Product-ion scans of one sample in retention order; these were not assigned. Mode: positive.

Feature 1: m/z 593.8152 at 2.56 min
**strong, 20-100%** 157.098, 341.183, 244.131, 185.093, 438.237, 155.082, 380.228
**weak, 0-20%** 70.066, 283.178, 127.088, 550.298, 129.103, 226.120, 158.101

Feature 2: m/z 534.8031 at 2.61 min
**strong, 20-100%** 155.084, 127.089, 380.236, 244.133, 283.181, 126.057, 195.116, 252.139, 70.067
**weak, 0-20%** 477.290, 129.105, 526.306, 98.062, 167.121

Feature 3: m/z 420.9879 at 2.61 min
**strong, 20-100%** 70.067, 127.089, 185.106, 195.116, 254.165, 244.134, 341.190, 115.089, 155.084, 112.089, 237.139, 194.133
**weak, 0-20%** 126.057, 282.161

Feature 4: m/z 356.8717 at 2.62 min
**strong, 20-100%** 155.085, 244.133, 70.067, 129.104, 127.089, 252.139, 163.042, 349.193, 186.127, 147.079, 195.116, 110.074, 126.058, 98.062

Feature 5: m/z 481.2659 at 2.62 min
**strong, 20-100%** 127.089, 380.235, 155.084, 283.181, 244.133, 129.105, 186.127, 70.067, 381.238, 252.138, 157.100, 167.085
**weak, 0-20%** 147.079, 185.095

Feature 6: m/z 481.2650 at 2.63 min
**strong, 20-100%** 127.089, 155.084, 380.235, 244.133, 283.181, 129.104, 70.067, 186.127, 157.100
**weak, 0-20%** 252.138, 381.238, 147.079, 167.085, 185.095

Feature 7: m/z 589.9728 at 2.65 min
**strong, 20-100%** 127.089, 155.084, 244.133, 70.067, 157.100, 226.122, 129.104, 380.234, 283.145, 283.181, 147.079, 195.116, 252.138, 185.095

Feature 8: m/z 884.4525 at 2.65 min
**strong, 20-100%** 244.133, 884.452, 157.100
**weak, 0-20%** 185.095, 147.079, 245.136, 380.235, 467.269, 762.887, 763.392, 283.181, 875.942, 792.407, 354.183

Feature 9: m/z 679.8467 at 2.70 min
**strong, 20-100%** 155.081, 127.086, 244.128, 252.133, 380.226, 70.066, 129.102, 226.118
**weak, 0-20%** 126.055, 283.175, 157.096, 195.112, 147.076, 167.117

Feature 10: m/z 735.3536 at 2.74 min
**strong, 20-100%** 127.084, 155.078, 735.352, 226.114, 126.052, 70.064, 605.265, 466.265, 110.069, 129.100
**weak, 0-20%** 252.127, 213.119, 244.123, 727.359

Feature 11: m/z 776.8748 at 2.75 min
**strong, 20-100%** 244.124, 776.874, 155.078, 380.219, 598.808, 246.114, 623.334, 720.384, 226.113, 127.084, 229.088, 599.308, 357.143, 283.133

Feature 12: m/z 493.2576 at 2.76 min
**strong, 20-100%** 127.084, 155.078, 126.052, 244.123, 283.167, 70.065, 129.099, 98.059, 110.068, 380.221, 195.109, 186.118, 251.096, 115.083

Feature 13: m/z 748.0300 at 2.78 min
**strong, 20-100%** 155.076, 127.082, 226.111, 70.063, 341.170, 244.120, 126.050, 252.124, 380.214, 283.129, 129.097, 639.295, 195.105, 283.165

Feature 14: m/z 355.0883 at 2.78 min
**strong, 20-100%** 163.033
**weak, 0-20%** 135.039, 145.023, 164.037, 195.080, 129.097

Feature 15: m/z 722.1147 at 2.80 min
**strong, 20-100%** 155.077, 127.084, 244.123, 380.218, 252.127, 129.099, 226.113, 195.108, 126.052, 283.169, 477.267
**weak, 0-20%** 70.064, 283.133, 349.177

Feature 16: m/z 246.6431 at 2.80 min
**strong, 20-100%** 232.134, 120.078, 86.095, 140.078, 197.098, 112.084, 115.084, 158.088, 70.064, 95.058, 173.087, 175.115, 116.068
**weak, 0-20%** 215.107

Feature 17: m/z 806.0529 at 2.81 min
**strong, 20-100%** 155.078, 244.123, 226.112, 127.084, 283.132, 380.217, 70.064, 126.051, 129.099, 283.169, 252.128, 266.106, 195.108, 157.093

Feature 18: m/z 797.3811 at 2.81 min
**strong, 20-100%** 226.112, 244.123, 380.219, 155.078, 283.132, 127.084, 740.028, 740.360, 525.227, 70.064, 354.167, 126.051, 283.169, 508.201

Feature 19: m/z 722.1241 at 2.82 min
**strong, 20-100%** 155.080, 127.085, 380.224, 244.126, 226.116, 252.131, 70.065, 129.101, 283.173, 283.137, 126.054, 157.096, 195.111, 477.273

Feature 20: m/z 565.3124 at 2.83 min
**strong, 20-100%** 244.126, 451.260, 208.105, 354.210, 347.693, 129.101, 396.218, 186.121, 322.172, 226.116, 339.198, 70.065, 548.311, 126.054

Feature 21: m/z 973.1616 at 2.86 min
**strong, 20-100%** 155.081, 244.129, 973.161, 127.087, 252.133, 921.805, 349.186
**weak, 0-20%** 922.136, 921.471, 195.112, 331.160, 126.055, 380.227, 922.471

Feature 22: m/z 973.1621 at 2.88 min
**strong, 20-100%** 155.081, 244.128, 127.087, 973.163, 252.134
**weak, 0-20%** 349.186, 921.807, 380.228, 922.141, 921.469, 226.118, 126.055, 195.112, 331.160

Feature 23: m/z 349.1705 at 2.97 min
**strong, 20-100%** 349.170, 110.068
**weak, 0-20%** 120.077, 70.063, 84.079, 290.150, 129.098, 86.094, 231.119, 240.124, 103.051, 177.097, 178.129, 251.143

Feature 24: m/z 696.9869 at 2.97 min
**strong, 20-100%** 226.111, 70.064, 244.121, 155.076, 157.092, 354.165, 283.131, 115.083, 127.082, 198.117, 341.170
**weak, 0-20%** 185.086, 169.092, 141.097

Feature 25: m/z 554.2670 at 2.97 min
**strong, 20-100%** 554.267, 213.117, 70.063
**weak, 0-20%** 434.218, 226.111, 505.745, 268.132, 116.067, 434.719, 244.123, 136.072, 214.119, 240.135, 155.076

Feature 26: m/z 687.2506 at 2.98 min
**strong, 20-100%** 136.067, 249.143, 277.136, 279.079, 248.071, 411.122
**weak, 0-20%** 133.052, 251.085, 250.146, 137.070, 278.139, 687.249, 231.046, 555.206

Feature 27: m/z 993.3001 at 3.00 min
**strong, 20-100%** 226.103, 354.153, 973.116, 973.447, 157.087, 451.234, 297.136, 972.778, 185.078, 973.783, 244.114, 337.129, 380.203, 155.071

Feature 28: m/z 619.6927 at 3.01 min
**strong, 20-100%** 226.105, 70.062, 141.094, 169.087, 115.080, 283.123, 157.088, 198.112, 354.155, 84.040, 323.152, 341.163, 155.073
**weak, 0-20%** 195.101

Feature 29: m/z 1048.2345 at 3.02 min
**strong, 20-100%** 1048.233, 155.073, 127.080, 548.284, 984.790, 252.119, 244.114, 985.127, 226.106, 354.154, 984.457, 985.462
**weak, 0-20%** 349.167, 451.233

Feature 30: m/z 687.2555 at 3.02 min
**strong, 20-100%** 226.106, 70.062, 155.072, 354.155, 157.088, 198.112, 115.080, 141.094, 169.087, 243.131, 283.123, 127.080, 185.081, 136.068

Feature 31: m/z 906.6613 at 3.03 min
**strong, 20-100%** 155.072, 226.105, 127.079, 842.394, 743.683, 743.352, 354.155, 842.058, 906.665, 252.120, 842.731, 744.016, 244.114, 297.137

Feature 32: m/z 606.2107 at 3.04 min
**strong, 20-100%** 226.114, 70.064, 155.079, 115.085, 141.100, 86.095, 283.133, 126.052, 169.095, 127.084, 354.169, 84.043, 157.095, 198.119

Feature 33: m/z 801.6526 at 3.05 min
**strong, 20-100%** 226.114, 155.078, 656.336, 656.002, 127.084, 70.064, 514.238, 354.170, 656.671, 183.146, 786.397, 195.109, 252.129, 126.052

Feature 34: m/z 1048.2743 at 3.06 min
**strong, 20-100%** 1048.274, 155.078, 127.085, 252.128, 984.833, 548.307, 226.114, 244.124
**weak, 0-20%** 985.164, 984.494, 1009.758, 985.499, 354.167, 349.179

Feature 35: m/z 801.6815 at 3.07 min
**strong, 20-100%** 155.084, 656.359, 656.025, 226.122, 451.272, 127.089, 656.694, 514.257, 183.152, 195.115, 252.138, 354.182, 70.067, 126.057

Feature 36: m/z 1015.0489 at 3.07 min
**strong, 20-100%** 1015.049, 155.084, 791.450, 548.327, 244.133
**weak, 0-20%** 937.508, 127.089, 938.011, 252.138, 938.512, 792.454, 451.273, 349.192, 694.394

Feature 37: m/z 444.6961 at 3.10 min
**strong, 20-100%** 136.078, 202.085
**weak, 0-20%** 365.150, 133.063, 185.058, 157.063, 174.090, 320.128, 249.164, 137.081, 115.053, 203.088, 231.065, 88.041

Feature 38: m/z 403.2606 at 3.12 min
**strong, 20-100%** 173.131, 86.098, 136.078, 201.126
**weak, 0-20%** 174.134, 250.123, 203.143, 128.110, 233.096, 226.121, 88.042

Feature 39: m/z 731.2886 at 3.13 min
**strong, 20-100%** 548.238, 661.324, 433.213, 682.301, 304.166, 428.147, 175.122, 682.800, 662.328, 556.206, 549.242, 314.103, 400.150, 299.103

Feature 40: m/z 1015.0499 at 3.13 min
**strong, 20-100%** 1015.049, 155.084, 791.449, 548.327
**weak, 0-20%** 244.133, 127.089, 252.138, 937.511, 938.010, 938.513, 792.452, 349.193, 549.331, 451.272

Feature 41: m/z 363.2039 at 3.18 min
**strong, 20-100%** 363.204
**weak, 0-20%** 110.073, 129.103, 84.082, 239.116, 111.075, 91.056, 256.151, 130.098, 136.079, 70.070

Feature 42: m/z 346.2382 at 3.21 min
**strong, 20-100%** 187.147, 86.098
**weak, 0-20%** 142.125, 110.073, 101.072, 143.121, 188.151, 74.062, 169.134

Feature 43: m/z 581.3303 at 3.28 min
**strong, 20-100%** 279.137, 261.167, 309.693, 327.218
**weak, 0-20%** 280.141, 310.195, 214.132, 358.220, 70.067, 247.169, 197.107, 213.141, 195.116, 358.720

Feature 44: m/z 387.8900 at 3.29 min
**strong, 20-100%** 327.218, 214.133, 299.224, 197.106, 70.067, 279.140
**weak, 0-20%** 195.117, 328.222, 247.168, 261.167, 126.057, 110.073, 300.227, 198.109

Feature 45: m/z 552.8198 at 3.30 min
**strong, 20-100%** 279.138, 184.129, 270.194, 70.067
**weak, 0-20%** 281.183, 186.126, 170.133, 280.142, 129.105, 233.158, 173.131, 244.131, 195.116, 529.320

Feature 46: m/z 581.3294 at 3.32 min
**strong, 20-100%** 279.137, 309.694, 261.167, 327.218, 310.195
**weak, 0-20%** 280.140, 70.067, 214.133, 358.220, 213.141, 247.169, 197.106, 424.271, 295.696

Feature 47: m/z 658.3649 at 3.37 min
**strong, 20-100%** 279.136, 386.730, 338.203, 435.255
**weak, 0-20%** 387.230, 280.139, 338.705, 368.207, 324.206, 330.187, 544.281, 435.757, 372.732, 481.291

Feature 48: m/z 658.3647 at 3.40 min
**strong, 20-100%** 279.136, 338.204, 386.729
**weak, 0-20%** 435.256, 387.232, 280.140, 245.117, 338.704, 544.279, 368.206, 324.206, 330.186, 70.066, 481.290

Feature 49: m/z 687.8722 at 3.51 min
**strong, 20-100%** 687.871
**weak, 0-20%** 480.285, 229.157, 163.041, 631.328, 383.232, 136.076, 631.837, 187.111, 129.105, 434.238, 86.098, 155.084, 70.066

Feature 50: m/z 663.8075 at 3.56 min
**strong, 20-100%** 245.115, 136.077
**weak, 0-20%** 155.083, 193.100, 446.205, 70.066, 169.136, 246.121, 318.150, 221.095, 233.131, 389.186, 278.154, 101.071

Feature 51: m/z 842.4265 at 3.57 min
**strong, 20-100%** 244.131
**weak, 0-20%** 147.078, 389.185, 245.132, 355.163, 827.434, 233.129, 211.147, 227.109, 70.067, 130.052, 261.124, 828.435, 226.121

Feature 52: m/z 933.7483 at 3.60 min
**strong, 20-100%** 244.132, 710.350
**weak, 0-20%** 485.237, 226.122, 582.254, 147.078, 86.098, 428.214, 467.228, 697.290, 245.135, 339.170, 453.211, 486.239

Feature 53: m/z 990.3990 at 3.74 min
**strong, 20-100%** 938.402, 990.398, 941.410, 938.904, 941.910, 987.891, 987.391, 939.402, 942.414, 988.393, 939.908, 86.098
**weak, 0-20%** 203.141, 942.912

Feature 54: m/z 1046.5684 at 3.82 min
**strong, 20-100%** 729.394, 1046.568, 535.289, 632.342, 730.397
**weak, 0-20%** 438.236, 536.291, 633.344, 876.463, 609.340, 512.289, 731.398, 877.463, 931.506

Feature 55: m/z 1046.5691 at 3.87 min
**strong, 20-100%** 729.395, 1046.568, 535.291, 632.342, 730.399, 438.237
**weak, 0-20%** 633.346, 876.463, 536.292, 731.401, 609.340, 512.288, 341.185, 877.471

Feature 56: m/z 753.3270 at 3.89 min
**strong, 20-100%** 136.077, 248.089
**weak, 0-20%** 133.061, 749.713, 570.279, 231.062, 251.104, 279.103, 750.049, 249.159, 233.095, 411.154, 393.706, 575.258

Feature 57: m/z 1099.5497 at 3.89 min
**strong, 20-100%** 244.131
**weak, 0-20%** 389.182, 147.076, 245.133, 856.443, 204.088, 856.938, 857.427, 226.119, 632.302, 372.191, 758.375, 227.103, 261.127

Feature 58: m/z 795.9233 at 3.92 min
**strong, 20-100%** 263.140, 585.303, 229.155, 323.171
**weak, 0-20%** 586.305, 264.143, 474.245, 226.119, 212.140, 295.178, 725.371, 166.087, 795.925, 70.066

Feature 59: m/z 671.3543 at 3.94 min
**strong, 20-100%** 263.139
**weak, 0-20%** 264.142, 664.864, 323.172, 70.066, 573.794, 574.295, 212.140, 665.366, 226.119, 201.124, 585.302, 496.757, 295.177

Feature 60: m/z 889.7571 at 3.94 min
**strong, 20-100%** 244.130, 389.182
**weak, 0-20%** 226.119, 355.163, 147.077, 136.077, 614.294, 233.129, 245.132, 857.415, 261.124, 227.105, 632.303, 278.150

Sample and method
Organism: Homo sapiens
Acquired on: maXis
Material: saliva
Extract: methanol
Time: time point 3
Study: SEED - Saliva Metabolomics
